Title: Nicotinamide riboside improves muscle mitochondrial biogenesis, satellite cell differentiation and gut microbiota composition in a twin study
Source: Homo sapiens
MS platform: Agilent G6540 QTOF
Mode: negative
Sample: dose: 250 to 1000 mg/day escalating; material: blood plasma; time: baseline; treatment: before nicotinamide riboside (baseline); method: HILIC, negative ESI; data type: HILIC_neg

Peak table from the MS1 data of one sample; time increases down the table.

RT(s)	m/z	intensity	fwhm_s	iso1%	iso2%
176	835.003	9.5e2	4	-	-
176	259.001	9.4e2	15	-	-
176	474.993	7.9e2	6	-	-
177	292.986	9.8e2	9	-	-
177	576.998	9.1e2	18	-	-
177	587.002	8.9e2	15	-	-
177	749.006	8.0e2	11	-	-
177	466.994	8.7e2	5	-	-
177	446.992	8.4e2	24	-	-
178	444.994	9.3e2	15	-	-
178	695.006	9.0e2	7	37	-
178	592.998	8.6e2	21	-	-
178	622.989	8.4e2	5	-	-
178	402.994	8.3e2	12	-	-
178	433.001	8.2e2	6	-	-
178	472.999	1.1e3	41	-	-
178	388.999	9.6e2	4	-	-
178	354.988	9.5e2	6	-	-
178	414.997	9.2e2	15	-	-
178	717.006	8.6e2	6	-	-
178	370.993	8.5e2	24	-	-
178	394.996	8.4e2	9	-	-
178	446.999	8.2e2	12	-	-
179	386.994	1.0e3	6	-	-
179	274.991	9.4e2	11	-	-
179	743.010	8.5e2	4	-	-
179	713.002	8.4e2	29	-	-
180	611.002	1.0e3	5	-	-
180	250.994	9.9e2	10	-	-
180	691.001	9.5e2	7	-	-
180	681.000	9.2e2	9	-	-
180	524.992	8.8e2	8	-	-
180	374.992	1.2e3	17	-	-
180	390.998	1.1e3	24	-	-
180	350.995	1.0e3	7	-	-
180	400.996	8.7e2	4	-	-
180	334.992	8.7e2	11	-	-
180	693.006	8.5e2	7	-	-
180	360.992	8.4e2	12	-	-
180	612.993	8.2e2	10	-	-
180	372.996	8.1e2	7	-	-
180	621.001	8.0e2	17	-	-
181	420.998	9.7e2	12	-	-
181	404.999	9.6e2	3	-	-
181	488.999	8.9e2	6	-	-
181	520.992	8.7e2	13	-	-
181	701.001	8.0e2	39	-	-
181	324.993	1.2e3	22	-	-
181	596.997	1.1e3	14	-	-
181	618.998	9.8e2	21	-	-
181	667.000	9.1e2	61	-	-
181	629.005	8.5e2	18	-	-
181	240.992	8.5e2	5	-	-
181	697.007	8.4e2	11	-	-
181	330.993	8.0e2	4	-	-
181	783.013	8.0e2	8	-	-
181	526.987	8.0e2	6	-	-
182	505.003	1.1e3	19	-	-
182	423.001	9.0e2	11	-	-
182	569.006	9.0e2	5	-	-
182	364.994	9.0e2	8	-	-
182	650.993	8.2e2	15	-	-
182	719.003	8.1e2	27	-	-
183	308.999	1.3e3	13	-	-
183	538.994	1.1e3	13	-	-
183	368.991	9.2e2	15	-	-
183	384.989	8.7e2	6	-	-
183	256.988	8.4e2	8	-	-
183	588.995	8.2e2	16	-	-
183	401.000	1.0e3	7	-	-
183	1033.993	9.3e2	35	-	-
183	230.988	9.0e2	12	-	-
183	434.997	8.8e2	4	-	-
183	634.999	8.8e2	10	-	-
183	547.004	8.5e2	13	-	-
183	584.999	8.3e2	21	-	-
184	432.996	1.1e3	21	-	-
184	500.994	1.0e3	13	-	-
184	426.988	1.0e3	7	-	-
184	544.997	9.4e2	4	-	-
184	715.001	9.1e2	17	-	-
185	438.994	1.1e3	14	-	-
185	392.990	1.0e3	29	-	-
185	482.996	9.7e2	15	-	-
185	645.003	9.6e2	14	-	-
185	226.994	9.0e2	17	-	-
185	751.004	8.7e2	42	-	-
185	652.997	8.4e2	11	-	-
185	342.992	8.3e2	9	-	-
185	278.992	8.1e2	7	-	-
185	450.994	1.0e3	12	-	-
185	344.984	9.7e2	9	-	-
185	352.988	9.1e2	3	-	-
185	572.996	8.4e2	25	-	-
185	617.003	8.4e2	9	-	-
185	410.989	8.0e2	15	-	-
186	467.001	1.1e3	5	-	-
186	398.994	1.1e3	6	-	-
186	382.998	1.1e3	23	-	-
186	436.997	1.0e3	10	-	-
186	490.991	9.9e2	9	-	-
186	456.991	9.3e2	6	-	-
186	638.998	9.3e2	12	-	-
186	604.997	9.1e2	14	-	-
186	314.993	9.1e2	10	-	-
186	823.002	8.9e2	5	-	-
186	296.995	8.6e2	17	-	-
186	709.011	8.5e2	3	-	-
186	694.997	8.0e2	3	-	-
186	622.999	7.9e2	9	-	-
186	350.992	1.2e3	9	-	-
186	292.987	1.1e3	10	-	-
186	470.997	1.1e3	23	-	-
186	608.996	1.1e3	17	-	-
186	498.996	9.7e2	16	-	-
186	508.994	9.6e2	6	-	-
186	478.995	9.6e2	15	-	-
186	683.002	9.5e2	3	-	-
186	487.002	8.8e2	4	-	-
186	615.000	8.8e2	10	-	-
186	658.998	8.6e2	4	-	-
187	389.000	8.9e2	4	-	-
187	537.004	8.4e2	18	-	-
187	390.994	8.4e2	5	-	-
187	640.999	8.2e2	13	-	-
188	366.990	8.1e2	7	-	-
188	316.989	8.1e2	9	-	-
188	517.000	8.0e2	5	-	-
188	306.999	8.0e2	3	-	-
190	466.806	9.3e2	6	-	-
191	382.842	1.1e3	6	-	-
191	1306.414	1.2e3	4	-	-
191	1136.496	1.2e3	4	55	93
191	1474.339	9.2e2	4	-	-
191	1390.382	8.2e2	3	-	-
192	298.881	1.2e3	6	-	-
192	1558.310	8.5e2	2	51	-
196	298.994	9.1e2	6	-	-
196	394.987	8.7e2	5	-	-
196	134.865	8.3e2	2	-	-
196	1000.085	8.1e2	3	-	-
197	1008.076	8.7e2	4	-	-
202	513.000	1.1e3	6	-	-
202	511.001	9.1e2	11	-	-
202	480.562	8.7e2	9	-	-
202	704.360	8.2e2	3	-	-
203	490.994	1.3e3	9	-	-
203	482.560	1.1e3	12	-	-
203	626.999	1.1e3	10	-	-
203	526.996	1.0e3	5	-	-
203	632.421	9.7e2	13	-	-
203	652.997	9.6e2	23	-	-
203	426.994	9.1e2	10	-	-
203	447.000	8.9e2	4	-	-
203	260.761	8.7e2	21	-	-
203	230.989	8.6e2	12	-	-
203	779.005	8.2e2	14	-	-
203	314.990	8.2e2	5	-	-
203	601.003	8.1e2	4	-	-
203	360.993	8.0e2	19	-	-
203	782.283	8.0e2	9	-	-
203	504.999	1.2e3	28	-	-
203	556.491	1.2e3	10	-	-
203	624.995	1.1e3	2	-	-
203	422.999	1.1e3	5	-	-
203	518.990	1.1e3	6	-	-
203	480.998	1.0e3	17	-	-
203	352.992	1.0e3	4	-	-
203	520.996	1.0e3	48	-	-
203	412.992	9.8e2	7	-	-
203	587.004	9.6e2	13	-	-
203	378.999	9.6e2	11	-	-
203	494.993	9.5e2	16	-	-
203	630.426	9.5e2	9	-	-
203	312.994	9.4e2	16	-	-
203	348.996	9.3e2	4	-	-
203	607.002	9.3e2	7	-	-
203	486.999	8.9e2	4	-	-
204	502.997	1.2e3	9	-	-
204	384.993	1.2e3	29	-	-
204	550.998	1.1e3	45	-	-
204	455.000	1.1e3	12	-	-
204	452.992	1.1e3	6	-	-
204	614.997	1.0e3	6	-	-
204	373.001	1.0e3	6	-	-
204	252.993	1.0e3	4	-	-
204	488.996	9.9e2	15	-	-
204	344.994	9.6e2	6	-	-
204	583.002	9.0e2	5	-	-
204	729.001	8.6e2	10	-	-
204	765.010	8.1e2	6	-	-
204	796.999	8.0e2	4	-	-
205	386.993	1.3e3	24	-	-
205	572.997	1.2e3	47	-	-
205	1002.083	1.2e3	11	-	-
205	581.003	1.1e3	6	-	-
205	430.998	1.1e3	9	-	-
205	330.700	1.1e3	7	-	-
205	497.001	1.1e3	27	-	-
205	394.993	1.1e3	7	-	-
